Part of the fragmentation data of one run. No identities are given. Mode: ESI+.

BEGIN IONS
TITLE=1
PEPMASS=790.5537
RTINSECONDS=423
125.1334 7
127.1472 5
154.1070 6
159.0293 7
181.8887 5
184.0725 100
185.0775 9
185.9892 5
213.0841 7
252.0777 5
265.2552 5
273.8968 7
298.9608 6
343.2644 6
352.2817 9
493.2885 6
526.5592 6
560.4119 6
588.5389 6
605.5483 37
606.5499 21
607.5407 11
610.2825 6
641.0931 5
647.5939 7
666.0539 6
752.9266 6
790.5443 6
END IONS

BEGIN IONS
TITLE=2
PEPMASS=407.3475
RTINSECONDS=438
45.9433 11
86.0978 13
112.0843 14
121.0604 14
125.0582 11
125.0760 11
166.0467 10
184.0716 100
185.0732 13
188.1020 11
193.1961 10
195.1655 10
200.1455 15
203.1432 11
246.1144 11
264.2751 30
265.2788 13
291.1867 15
295.1348 12
307.2116 18
313.1983 12
345.2495 11
347.2691 13
360.2307 12
361.2312 11
388.1929 12
405.2602 18
405.3245 10
END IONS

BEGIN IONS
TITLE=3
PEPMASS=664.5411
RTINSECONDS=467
98.1237 9
114.0518 7
126.0600 7
138.0519 6
242.7601 10
264.2650 28
265.2673 15
278.1302 6
282.2728 17
285.1321 9
288.1306 7
293.0984 8
318.2125 7
319.2182 8
321.2372 63
322.2389 20
323.1873 7
343.2197 7
365.1089 7
365.2590 12
366.2980 100
367.2989 26
368.3064 12
373.2133 13
415.6895 8
502.9460 9
538.8447 7
616.6131 7
END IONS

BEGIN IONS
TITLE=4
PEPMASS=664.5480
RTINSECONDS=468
93.0690 7
138.0521 8
144.0649 7
204.0903 8
252.2643 8
253.2784 8
264.2652 21
265.2827 8
282.2730 9
305.2559 7
319.2207 9
321.2385 47
321.2946 9
322.2438 17
324.1049 9
325.2152 7
335.2244 7
349.2343 7
363.2572 8
366.2959 100
366.3732 9
367.2949 23
377.2607 12
389.2422 7
540.3045 7
577.3373 7
592.6015 7
662.7030 8
END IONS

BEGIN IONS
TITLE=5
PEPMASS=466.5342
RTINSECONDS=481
96.0342 10
116.0672 11
123.0853 8
126.0739 9
132.1037 9
141.0747 10
143.9961 11
150.0261 11
169.1230 9
177.1220 10
186.1035 12
192.0897 9
213.0050 9
217.0961 11
221.2395 17
234.1481 8
234.9976 10
242.1784 8
254.0357 8
282.3073 11
293.2016 8
306.3029 10
312.3370 10
325.2017 8
369.2812 8
372.1785 8
403.0266 9
466.5356 100
END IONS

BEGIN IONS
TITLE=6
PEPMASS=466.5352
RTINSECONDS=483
86.0923 11
94.0633 9
99.0557 10
104.9902 9
114.0947 15
121.0644 18
122.0664 11
125.0004 13
135.1160 14
139.0844 14
140.0660 11
160.9985 9
184.0780 13
185.0745 12
207.0976 11
210.0891 9
230.2468 9
235.1988 9
242.1760 9
308.2961 11
337.1679 10
353.2662 10
369.7206 13
395.4050 12
421.2538 11
464.3030 11
464.3361 15
466.5374 100
END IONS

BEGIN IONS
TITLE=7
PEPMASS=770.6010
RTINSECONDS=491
96.0322 6
141.1477 7
144.0670 7
164.0079 12
184.0733 100
185.0749 7
185.0986 7
186.0795 8
203.1787 10
204.0882 6
229.1950 6
237.1196 6
252.8202 8
264.2708 7
287.8143 6
292.1607 6
341.3035 9
355.1025 6
376.2503 6
417.1346 6
422.2249 7
466.5238 6
627.5345 17
628.5303 7
631.5677 6
633.5865 7
697.9209 7
770.5957 10
END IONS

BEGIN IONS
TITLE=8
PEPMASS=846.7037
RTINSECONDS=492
125.1313 9
156.8037 7
184.0733 100
185.0751 14
204.0849 9
213.0465 6
227.2070 6
252.2641 5
253.2754 7
263.1772 6
282.2743 9
301.2993 5
305.2144 7
366.1282 6
428.3983 5
493.2049 6
523.4532 6
623.4349 6
632.6334 6
639.1622 6
644.6362 7
661.6143 17
662.6068 10
667.6309 7
684.6408 16
685.6328 6
686.6495 7
814.8927 8
END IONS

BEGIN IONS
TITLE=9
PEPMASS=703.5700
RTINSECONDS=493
147.1183 10
162.0795 9
184.0730 100
185.0748 10
189.0953 9
204.0845 11
221.1327 10
228.0527 9
263.2418 10
279.2789 15
291.2303 10
339.2836 25
340.2957 10
352.2313 10
363.2599 17
367.7313 9
371.1661 10
373.2754 9
377.3073 11
395.2738 10
404.2279 10
437.2565 10
448.3578 10
501.2232 9
524.6136 9
565.5400 10
606.5483 19
701.5394 12
END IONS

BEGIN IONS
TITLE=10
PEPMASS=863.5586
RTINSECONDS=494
123.1194 21
163.0629 20
184.0754 100
186.0733 38
187.0779 20
197.0441 16
199.1396 16
204.0860 36
204.1271 16
208.1283 16
283.0248 41
285.1292 21
291.2370 17
340.2989 18
366.1342 20
428.8304 20
464.3448 22
601.5120 17
603.5362 55
604.5314 37
605.5497 71
606.5494 53
660.6018 18
666.6379 16
675.6299 30
676.6236 19
859.7192 16
860.5735 16
END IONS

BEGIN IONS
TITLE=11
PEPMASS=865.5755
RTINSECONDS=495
86.0938 17
109.1009 16
145.0614 13
147.1159 14
154.1686 15
165.1661 14
184.0732 45
186.0676 13
204.0856 62
207.9967 28
215.0675 18
263.1317 14
268.2738 13
283.0167 26
289.1304 13
337.2799 14
339.3054 13
366.1480 20
403.2806 15
459.2183 13
519.1951 16
603.5328 77
604.5413 54
605.5449 100
606.5538 46
607.5632 21
608.5594 13
681.6000 17
END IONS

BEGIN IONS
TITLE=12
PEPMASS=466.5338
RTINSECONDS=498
61.9305 8
86.1050 8
98.0569 6
109.0658 9
111.0448 7
115.0391 6
119.0954 6
127.0733 6
153.1266 6
158.1057 7
166.9852 7
167.1136 6
184.0705 9
226.2582 8
242.2792 6
249.2172 6
256.2260 8
271.2027 9
289.2086 6
300.0619 7
313.1450 6
317.0298 7
338.1937 7
419.2821 8
426.2164 8
450.5002 7
464.3278 8
466.5309 100
END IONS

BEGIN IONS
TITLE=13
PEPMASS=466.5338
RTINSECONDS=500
85.0991 8
90.1280 8
135.0581 7
140.0659 10
169.1010 8
172.0997 7
205.1568 7
214.2513 8
215.1876 9
226.0163 7
235.1498 9
242.2775 9
261.2173 7
277.2102 7
282.0500 7
299.2674 9
304.0143 9
307.1591 9
351.2736 7
373.3104 8
380.2867 7
400.1781 8
404.3283 8
405.8206 10
413.3192 8
422.2782 9
464.4697 9
466.5333 100
END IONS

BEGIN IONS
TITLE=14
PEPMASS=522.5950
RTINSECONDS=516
83.0830 13
85.1009 11
97.0968 15
132.1036 12
138.0523 15
139.0256 14
146.9714 12
184.0724 29
196.0995 12
201.1844 19
209.1018 13
255.1043 17
265.2163 11
268.3071 13
270.2741 11
279.1530 11
286.3056 11
292.2321 16
293.2797 12
294.1348 14
367.6745 11
383.3201 12
414.7914 19
431.3084 11
443.2630 14
455.9496 12
519.3641 14
522.5972 100
END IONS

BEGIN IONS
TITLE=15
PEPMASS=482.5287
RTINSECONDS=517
99.0794 8
112.1180 8
123.1189 9
133.0857 9
184.0725 8
191.1101 9
199.1680 8
200.8999 8
208.1229 8
231.2523 10
234.2363 9
240.2619 13
254.2792 14
255.1172 9
258.2816 16
267.0357 10
286.3092 10
286.3394 10
335.2762 9
335.3307 8
339.2841 9
349.2574 8
376.2738 9
383.2348 9
423.3248 8
464.5180 17
480.5535 41
482.5316 100
END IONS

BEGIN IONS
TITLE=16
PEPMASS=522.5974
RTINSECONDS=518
85.1047 9
133.0971 9
165.1641 10
212.1542 9
216.1365 15
232.8208 9
237.2242 11
263.9748 10
264.2656 17
270.3102 9
277.2567 8
281.2128 10
292.2561 12
322.0191 11
330.1204 8
385.2805 12
391.2497 9
429.3747 8
431.2674 9
440.8476 8
448.3586 8
459.8121 9
464.5257 8
485.1777 12
491.5321 13
492.5262 8
498.3755 8
522.5967 100
END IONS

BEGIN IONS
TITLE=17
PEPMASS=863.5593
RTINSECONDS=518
81.0688 20
111.1141 18
166.0620 19
184.0737 65
201.1620 22
204.0862 59
205.0943 18
245.2544 19
262.2595 19
280.0041 18
283.0258 22
283.9897 18
357.1999 22
367.1870 22
413.3113 22
433.2967 18
501.2774 21
509.3474 21
601.5206 31
603.5344 75
604.5383 83
605.5504 100
606.5510 41
675.6335 24
676.6423 25
681.6645 20
722.2178 18
829.9492 20
END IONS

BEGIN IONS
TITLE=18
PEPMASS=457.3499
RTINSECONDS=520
86.0978 15
110.0773 17
133.0972 10
135.1183 14
137.1314 10
149.0830 14
163.0227 10
177.1353 11
179.0798 11
209.1625 18
215.1470 12
240.2743 12
254.2856 10
258.0371 16
263.2714 12
267.0391 11
273.2236 12
305.1769 10
305.2915 17
314.2829 10
337.2155 14
366.4106 12
375.3207 11
413.2873 10
441.3279 11
454.5007 20
455.3731 10
457.3509 100
END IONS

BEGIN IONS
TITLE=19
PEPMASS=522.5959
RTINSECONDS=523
158.9620 12
170.1055 9
184.0700 9
184.1669 13
218.9628 11
220.1351 12
221.1597 12
253.2661 13
255.2283 9
264.2688 13
268.0794 9
269.3013 9
271.3243 13
273.2234 14
279.2695 13
284.3047 14
286.3092 13
350.3095 13
383.3010 10
389.1608 9
434.3608 11
460.2300 9
464.1316 10
517.3551 9
519.2649 11
519.3691 9
520.2710 10
522.5972 100
END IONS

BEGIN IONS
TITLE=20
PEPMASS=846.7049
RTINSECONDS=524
90.0506 5
104.1101 6
151.1139 6
174.1398 5
184.0729 100
185.0734 13
186.0790 5
204.0867 13
228.1372 5
248.2491 5
252.2727 5
255.2314 7
264.2672 7
265.2650 5
282.2778 5
292.3003 5
313.1665 6
381.4079 5
494.5528 7
495.5660 7
630.6135 5
661.6151 15
662.6230 11
666.6445 9
667.6354 7
684.6472 9
686.6558 6
824.6981 6
END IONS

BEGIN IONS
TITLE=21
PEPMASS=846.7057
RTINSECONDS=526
51.9185 5
86.0591 5
89.1100 5
122.1037 5
145.0500 5
184.0733 100
204.0848 8
254.2987 5
266.2599 5
282.2755 8
364.3320 6
369.2965 5
482.5324 6
494.5577 9
508.5402 5
522.6132 8
605.5690 6
634.6351 5
644.6324 7
645.6243 7
659.5817 6
661.6069 24
662.6139 8
662.6552 8
666.6456 10
667.6409 7
684.6461 11
843.7444 7
END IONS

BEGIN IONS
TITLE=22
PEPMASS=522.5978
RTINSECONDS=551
85.0992 5
95.0860 4
137.1292 5
138.0595 5
149.0247 4
149.0927 4
149.1315 5
153.0704 4
157.1378 7
184.0754 4
206.0720 5
209.0907 4
252.1511 4
264.2606 5
268.2994 4
270.2484 4
278.7417 5
317.2359 4
323.2190 4
362.2711 4
368.7239 6
389.3140 5
464.5132 4
475.3158 4
477.2897 5
506.5701 4
520.5779 7
522.5951 100
END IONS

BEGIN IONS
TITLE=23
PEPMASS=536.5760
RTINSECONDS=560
91.0664 15
107.0841 15
119.9212 15
121.1018 14
182.1867 13
193.1875 18
230.9952 15
235.1680 14
251.1258 14
252.2676 14
254.2731 13
264.2675 94
265.2713 15
268.2484 13
282.2832 20
284.2914 29
284.3379 15
298.2777 13
349.2794 14
387.3313 19
449.0403 14
451.2882 16
484.7439 12
487.3777 12
491.3406 23
520.5787 30
534.3383 12
536.5746 100
END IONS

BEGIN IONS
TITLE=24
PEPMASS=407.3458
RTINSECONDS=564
83.0813 13
107.0472 15
108.0925 17
109.0619 14
113.0609 15
123.1152 14
124.9977 20
135.1114 14
149.0216 13
151.1189 12
173.1367 16
183.1837 13
184.0731 92
251.1639 16
264.2683 100
273.9699 14
292.2949 15
295.1485 13
297.2010 12
328.3027 16
330.8215 16
347.1655 13
361.2749 23
362.3201 17
375.3414 13
405.1885 19
405.2958 55
405.3318 42
END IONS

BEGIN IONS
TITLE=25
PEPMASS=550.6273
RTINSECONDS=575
89.0554 13
109.0783 12
109.0991 13
116.1120 12
117.0908 13
121.1069 14
124.0929 14
136.1089 13
143.1219 20
154.1221 12
197.1503 15
225.2309 15
244.2621 13
246.1172 14
270.2790 14
284.3211 14
296.2522 12
298.3132 19
385.2372 15
448.2276 12
459.3770 14
459.7562 12
501.3526 20
510.5588 14
532.5450 17
534.5617 14
548.5239 12
550.6290 100
END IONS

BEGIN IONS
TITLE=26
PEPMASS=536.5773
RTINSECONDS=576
89.0619 15
95.0870 6
123.0810 7
123.1119 6
132.1039 7
145.1004 8
198.1876 7
238.0948 8
264.2731 19
270.3138 9
274.2806 8
282.2797 17
284.2969 6
295.3229 7
297.9420 7
325.1769 6
337.3106 8
378.3709 6
379.1949 6
422.2748 8
443.1927 6
445.3672 7
493.3524 15
494.3459 6
520.5209 7
520.5746 7
531.1369 7
536.5755 100
END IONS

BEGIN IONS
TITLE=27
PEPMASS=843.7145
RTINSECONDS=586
184.0728 100
185.0746 6
264.2682 16
494.5675 5
644.6373 15
645.6371 5
661.6112 8
662.6460 7
666.6322 4
684.6475 5
760.5921 4
END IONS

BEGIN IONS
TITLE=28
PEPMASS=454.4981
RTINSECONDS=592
86.0945 18
95.0898 11
101.0739 10
107.0821 11
107.1171 10
109.1013 12
130.0940 11
155.1122 12
184.0712 9
185.0798 10
187.8485 13
197.1840 11
207.1748 15
226.2539 20
230.2465 13
249.2583 12
254.2845 27
258.2759 15
282.3160 16
286.3174 14
291.3087 10
299.2689 10
301.1514 12
345.1658 10
416.7331 11
436.4924 17
452.4790 10
454.4960 100
END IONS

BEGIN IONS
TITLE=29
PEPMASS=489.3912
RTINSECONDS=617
95.0859 43
97.1008 35
104.0695 56
108.0862 41
121.0472 39
121.0691 58
134.0667 37
153.1243 38
165.1615 34
177.1616 36
213.0817 32
233.1848 32
242.2842 33
249.7450 54
265.1970 38
270.2873 36
273.2532 36
275.1588 31
282.1201 32
378.0998 34
441.3568 32
443.3126 33
443.3553 54
445.3372 38
449.1964 34
487.3778 33
487.4171 33
489.3898 100
END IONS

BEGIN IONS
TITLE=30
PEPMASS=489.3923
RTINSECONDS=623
85.0660 57
95.0839 59
118.0932 49
132.0990 64
135.1251 53
137.0940 53
147.1160 56
150.0625 54
191.1401 50
209.1190 49
211.1447 50
235.2076 51
247.0880 51
258.1133 59
261.1562 57
282.1366 56
350.2682 56
391.3594 54
419.4315 52
445.2823 50
445.3615 57
471.4358 55
486.5330 52
487.3597 65
487.4058 100
487.4411 64
487.5113 67
489.3861 95
END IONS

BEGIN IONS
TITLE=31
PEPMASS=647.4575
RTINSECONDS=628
70.0992 9
133.1018 8
140.0660 7
149.0150 7
166.1055 6
217.2191 6
249.2647 7
252.2654 22
256.2361 6
262.2533 15
264.2301 6
264.2690 100
265.2514 6
265.2773 11
266.2851 7
282.2750 15
283.2792 6
322.3117 7
335.1270 6
354.3804 8
366.3686 7
368.3918 8
441.2925 14
591.3891 10
599.5161 9
645.5160 7
645.6534 9
647.4578 32
END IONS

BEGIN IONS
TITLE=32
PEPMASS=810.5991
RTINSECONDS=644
146.9818 21
155.9464 5
184.0724 100
185.0763 14
186.0758 5
252.2614 5
264.2698 8
361.2841 4
625.5187 4
626.5092 6
627.5286 6
633.6324 5
749.5076 12
750.5214 5
752.5266 5
808.5771 19
810.5974 5
END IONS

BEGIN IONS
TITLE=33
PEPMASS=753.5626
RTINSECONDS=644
81.0715 6
86.0978 6
118.0868 5
133.0926 5
146.9799 9
184.0720 23
185.0728 6
202.1754 5
337.2753 11
361.2718 32
362.2769 7
363.2870 6
392.2899 14
466.5502 5
573.4852 8
612.5369 7
613.5491 9
636.5830 5
697.4864 8
699.5297 5
709.3819 100
709.5082 5
710.3851 51
711.3798 58
712.3802 38
713.3779 9
751.6170 6
751.6600 6
END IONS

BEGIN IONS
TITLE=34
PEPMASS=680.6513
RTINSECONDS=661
107.0821 10
124.0885 12
133.0920 13
177.1086 11
179.1382 10
192.0703 10
206.0889 11
239.2368 11
242.1263 10
252.2669 14
259.2484 10
264.2705 100
265.2684 38
282.2766 10
291.2374 12
292.2982 15
296.3412 11
310.3118 20
491.4192 15
496.2695 16
529.4057 10
530.5222 10
564.2641 10
666.6349 13
677.0684 10
677.5602 10
677.6478 12
678.4885 10
END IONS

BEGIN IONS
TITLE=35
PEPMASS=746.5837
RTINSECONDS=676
109.1000 7
135.1227 4
164.0192 5
183.8138 4
184.0724 100
264.3175 4
291.2257 5
341.3073 6
466.5306 5
475.3981 4
508.3881 5
555.1275 5
603.5370 17
604.5356 13
605.5504 47
606.5475 11
709.3727 13
710.3856 4
743.5742 4
END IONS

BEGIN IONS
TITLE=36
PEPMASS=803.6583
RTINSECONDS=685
62.9151 5
97.0984 5
111.1158 5
164.0133 4
184.0722 100
185.0757 16
186.0842 4
203.1905 5
205.1134 4
227.2155 5
252.2635 5
264.2697 5
289.9995 5
331.1383 4
482.5391 6
603.5903 7
661.6060 17
662.6138 6
707.8740 5
749.5039 6
761.3431 5
761.5845 5
792.4854 4
799.5744 4
END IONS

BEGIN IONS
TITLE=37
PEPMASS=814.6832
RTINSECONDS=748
124.9984 8
133.0837 8
136.9409 11
184.0743 100
185.0751 16
187.0788 9
207.9976 9
264.1628 10
264.2660 17
352.3522 11
362.2755 8
371.3707 8
388.2603 9
421.2140 8
461.4174 7
532.3523 9
561.4598 8
591.6128 9
604.5970 9
616.6093 31
618.6374 7
634.6155 19
635.6241 12
752.5267 10
761.5510 8
796.6661 12
810.6160 7
811.6024 14
END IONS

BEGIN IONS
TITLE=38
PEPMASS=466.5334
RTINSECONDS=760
81.0642 3
82.9942 3
83.0486 3
112.1137 2
145.0977 3
147.1208 2
173.0763 3
177.1403 3
182.1947 2
209.1248 2
210.0802 2
242.2857 5
243.2318 2
243.2845 3
254.2509 3
279.0998 2
282.1366 2
287.1672 3
298.2708 3
321.2274 2
334.2066 2
348.1027 3
395.4006 2
421.2860 3
422.3025 3
450.4970 3
464.3158 3
466.5342 100
END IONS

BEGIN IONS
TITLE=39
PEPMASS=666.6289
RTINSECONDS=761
91.0602 28
127.1387 14
132.0993 14
139.0939 15
143.0794 16
201.0946 15
213.1198 14
249.1583 17
251.2713 17
252.2717 51
252.9757 15
253.2780 26
264.2691 100
265.2779 29
282.2789 21
283.2658 19
297.2699 16
301.1346 15
309.2698 15
317.0379 14
367.2065 14
368.3120 16
399.2330 14
603.4438 14
618.6133 17
630.6312 19
649.6195 22
651.5360 14
END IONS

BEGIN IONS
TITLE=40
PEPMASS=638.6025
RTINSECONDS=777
111.1245 13
118.0823 14
123.0918 10
146.8340 12
205.1965 10
245.1202 10
247.2348 11
250.2444 12
252.2648 11
252.3052 10
264.2681 100
265.2711 17
266.2725 14
279.2292 11
282.2796 16
283.2784 19
293.1638 11
311.2889 24
311.3501 12
318.3018 11
333.3289 10
395.3826 11
510.5559 11
538.4122 11
601.6221 12
602.5767 13
628.3484 10
635.4339 11
END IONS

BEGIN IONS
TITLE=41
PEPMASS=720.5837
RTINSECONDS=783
104.1080 13
125.0003 10
126.0984 9
133.0787 12
155.0118 10
159.1624 13
161.1321 9
165.1308 10
177.1086 10
184.0747 100
184.1010 13
185.0778 11
185.9868 11
239.2552 14
272.2581 9
308.3307 11
317.2461 9
321.1776 9
558.5792 11
577.5187 28
578.5193 14
579.5271 39
599.5425 10
605.5420 11
658.6230 12
677.5754 9
718.6188 12
720.5801 9
END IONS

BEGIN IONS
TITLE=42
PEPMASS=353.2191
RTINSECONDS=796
95.0857 13
96.0769 13
101.0757 23
107.0572 12
124.0848 31
128.0791 13
130.9954 15
147.0845 12
148.0855 100
149.0691 23
149.0893 21
150.0723 15
165.9745 15
170.9981 15
189.1153 13
190.0997 13
191.0987 12
213.1074 11
230.0623 15
230.1389 78
230.2643 11
231.1361 14
254.1386 23
255.1203 15
295.1631 11
302.1382 12
310.3405 13
324.3304 13
END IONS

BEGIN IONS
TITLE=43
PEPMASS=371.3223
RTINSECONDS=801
95.0858 8
123.1138 9
124.0906 9
125.0697 11
127.0487 10
161.9733 8
163.0503 11
190.1016 9
213.0002 8
213.1115 9
214.0924 8
215.0899 8
231.1190 8
231.9750 10
239.0859 10
249.1357 10
258.9282 9
264.2329 8
268.2638 100
269.0824 11
269.2659 13
271.1622 21
295.8997 10
308.2607 9
313.1752 11
324.3270 11
324.3665 9
329.8346 11
END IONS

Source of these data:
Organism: Homo sapiens sputum microbiota with fermented food microbes
Mass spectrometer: maXis
Material: cystic fibrosis sputum
Treatment: co-culture with fermented food FF13
Dataset: CF Sputum vs. Food
